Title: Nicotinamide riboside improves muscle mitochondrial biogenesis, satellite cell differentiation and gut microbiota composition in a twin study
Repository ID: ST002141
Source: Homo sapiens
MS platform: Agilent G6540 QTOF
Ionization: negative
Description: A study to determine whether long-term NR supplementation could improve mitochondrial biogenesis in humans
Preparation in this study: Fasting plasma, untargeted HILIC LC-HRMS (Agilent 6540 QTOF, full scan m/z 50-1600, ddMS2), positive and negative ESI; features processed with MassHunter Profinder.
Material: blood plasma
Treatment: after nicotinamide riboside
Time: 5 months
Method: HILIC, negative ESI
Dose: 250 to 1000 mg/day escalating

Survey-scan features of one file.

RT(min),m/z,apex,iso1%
4.17,558.999,1.1e3,-
4.17,504.999,1.1e3,-
4.17,542.995,1.1e3,-
4.17,805.003,1.0e3,47
4.17,663.001,1.0e3,-
4.17,402.990,9.8e2,-
4.17,757.003,9.6e2,-
4.17,799.005,9.2e2,-
4.17,721.004,9.2e2,-
4.17,655.002,9.1e2,-
4.17,634.998,9.1e2,-
4.17,442.994,9.0e2,-
4.17,281.003,8.8e2,-
4.17,746.993,8.6e2,-
4.17,830.992,8.3e2,-
4.17,529.002,8.2e2,-
4.19,543.004,1.3e3,-
4.19,520.995,1.2e3,-
4.19,554.999,1.2e3,-
4.19,508.992,1.2e3,-
4.19,352.992,1.1e3,-
4.19,665.002,1.1e3,-
4.19,466.996,1.1e3,-
4.19,561.005,1.1e3,-
4.19,274.998,1.1e3,-
4.19,605.004,1.0e3,-
4.19,318.992,1.0e3,-
4.19,729.000,9.3e2,-
4.19,621.008,9.2e2,-
4.19,698.999,8.2e2,-
4.19,802.999,8.2e2,-
4.20,362.994,1.1e3,-
4.20,436.997,1.1e3,-
4.20,683.001,1.0e3,-
4.20,715.001,1.0e3,-
4.20,633.002,9.5e2,-
4.20,699.006,9.3e2,-
4.20,897.003,8.4e2,-
4.21,550.997,1.2e3,-
4.21,505.006,1.1e3,-
4.21,552.999,1.1e3,-
4.21,252.994,1.0e3,-
4.21,623.000,1.0e3,-
4.21,360.991,1.0e3,-
4.21,380.994,9.6e2,-
4.21,702.995,9.5e2,-
4.21,258.996,9.0e2,-
4.21,314.996,8.3e2,-
4.22,366.996,1.2e3,-
4.22,484.998,1.2e3,-
4.22,384.996,1.2e3,-
4.22,455.004,1.0e3,-
4.22,399.004,1.0e3,-
4.22,624.998,9.7e2,-
4.22,825.008,9.7e2,-
4.22,743.002,9.7e2,-
4.22,638.996,9.6e2,-
4.22,478.991,9.5e2,-
4.22,651.004,9.4e2,-
4.22,402.997,8.9e2,-
4.22,292.986,8.5e2,-
4.22,787.004,8.3e2,-
4.23,444.993,1.3e3,-
4.23,322.995,1.3e3,-
4.23,458.994,1.2e3,-
4.23,422.997,1.2e3,-
4.23,514.996,1.0e3,-
4.23,186.104,1.0e3,-
4.23,713.003,1.0e3,-
4.23,284.994,9.9e2,-
4.23,606.996,9.4e2,-
4.23,280.990,9.4e2,-
4.23,272.994,9.1e2,-
4.23,777.003,9.0e2,-
4.23,737.000,8.6e2,-
4.23,460.992,8.5e2,-
4.23,732.999,8.3e2,-
4.24,595.000,1.0e3,-
4.24,452.997,1.0e3,-
4.24,659.000,1.0e3,-
4.24,631.001,1.0e3,-
4.24,681.004,9.8e2,-
4.24,563.002,9.0e2,-
4.25,470.993,1.2e3,-
4.25,600.997,1.1e3,-
4.25,480.991,1.0e3,-
4.25,370.996,9.8e2,-
4.25,250.995,8.9e2,-
4.25,819.003,8.8e2,-
4.25,673.000,8.6e2,-
4.25,298.995,8.5e2,-
4.25,785.005,8.2e2,-
4.25,354.997,8.2e2,-
4.26,644.994,1.2e3,-
4.26,346.992,1.1e3,-
4.26,516.996,1.0e3,-
4.26,354.987,8.5e2,-
4.27,722.995,1.2e3,-
4.27,454.995,1.1e3,-
4.27,574.998,1.0e3,-
4.27,368.992,9.5e2,-
4.27,783.002,9.3e2,-
4.27,348.999,8.4e2,-
4.28,259.001,9.6e2,-
4.28,424.996,9.1e2,-
4.28,620.993,8.8e2,-
4.29,278.989,1.0e3,-
4.29,622.995,9.9e2,-
4.29,562.996,9.8e2,-
4.29,372.993,9.3e2,-
4.30,428.997,1.2e3,-
4.30,602.999,1.1e3,-
4.30,436.998,1.0e3,-
4.30,586.994,9.4e2,-
4.30,378.997,9.1e2,-
4.30,526.997,8.4e2,-
4.31,444.989,1.0e3,-
4.31,380.991,8.5e2,-
4.32,508.994,1.0e3,-
4.32,334.989,9.9e2,-
4.32,741.003,9.1e2,-
4.32,548.992,9.0e2,-
4.32,552.992,8.5e2,-
4.32,396.997,8.3e2,-
4.32,685.001,8.3e2,-
4.32,798.995,8.2e2,-
4.33,384.996,1.1e3,-
4.33,494.985,8.8e2,-
4.34,118.993,1.1e3,-
4.34,314.996,1.0e3,-
4.34,506.993,1.0e3,-
4.34,527.001,9.8e2,-
4.34,332.997,8.9e2,-
4.34,442.997,8.8e2,-
4.34,619.000,8.3e2,-
4.35,513.002,1.1e3,-
4.35,280.985,9.4e2,-
4.35,647.007,9.1e2,-
4.36,540.999,1.1e3,-
4.36,322.991,9.6e2,-
4.36,749.009,9.3e2,-
4.36,402.996,8.3e2,-
4.36,458.987,8.2e2,-
4.37,551.000,1.1e3,-
4.37,230.988,1.0e3,-
4.37,707.000,1.0e3,-
4.37,529.000,8.4e2,-
4.37,538.993,8.2e2,-
4.38,526.995,9.6e2,-
4.38,130.993,9.6e2,-
4.38,492.995,9.5e2,-
4.39,390.999,1.1e3,-
4.39,486.998,1.1e3,-
4.39,490.998,1.1e3,-
4.39,306.997,1.1e3,-
4.39,452.996,1.1e3,-
4.39,643.002,9.6e2,-
4.39,274.997,8.8e2,-
4.39,470.998,8.5e2,-
4.39,622.999,8.4e2,-
4.39,462.991,8.2e2,-
4.40,581.007,1.1e3,-
4.40,416.999,1.1e3,-
4.40,419.000,1.1e3,-
4.40,572.998,1.0e3,-
4.40,333.001,9.3e2,-
4.40,404.997,9.1e2,-
4.40,476.992,8.9e2,-
4.40,478.998,8.4e2,-
4.40,588.993,8.3e2,-
4.41,432.997,1.2e3,-
4.41,396.993,1.2e3,-
4.41,549.000,1.1e3,-
4.41,468.997,1.1e3,-
4.41,502.997,1.1e3,-
4.41,450.995,1.1e3,-
4.41,568.998,1.1e3,-
4.41,505.003,1.1e3,-
4.41,621.005,1.0e3,-
4.41,552.997,1.0e3,-
4.41,693.003,9.9e2,-
4.41,765.004,9.4e2,-
4.41,559.002,8.8e2,-
4.41,893.004,8.8e2,-
4.41,336.991,8.6e2,-
4.41,697.000,8.5e2,-
4.42,480.999,1.2e3,-
4.42,300.993,1.2e3,-
4.42,565.003,1.1e3,-
4.42,547.001,1.0e3,-
4.42,444.994,1.0e3,-
4.42,382.997,1.0e3,-
4.42,341.000,1.0e3,-
4.42,544.997,9.9e2,-
4.42,666.995,9.9e2,-
4.42,761.001,9.5e2,-
4.42,805.008,9.5e2,-
4.42,242.990,8.9e2,-
4.42,714.994,8.4e2,-
4.42,735.010,8.3e2,-
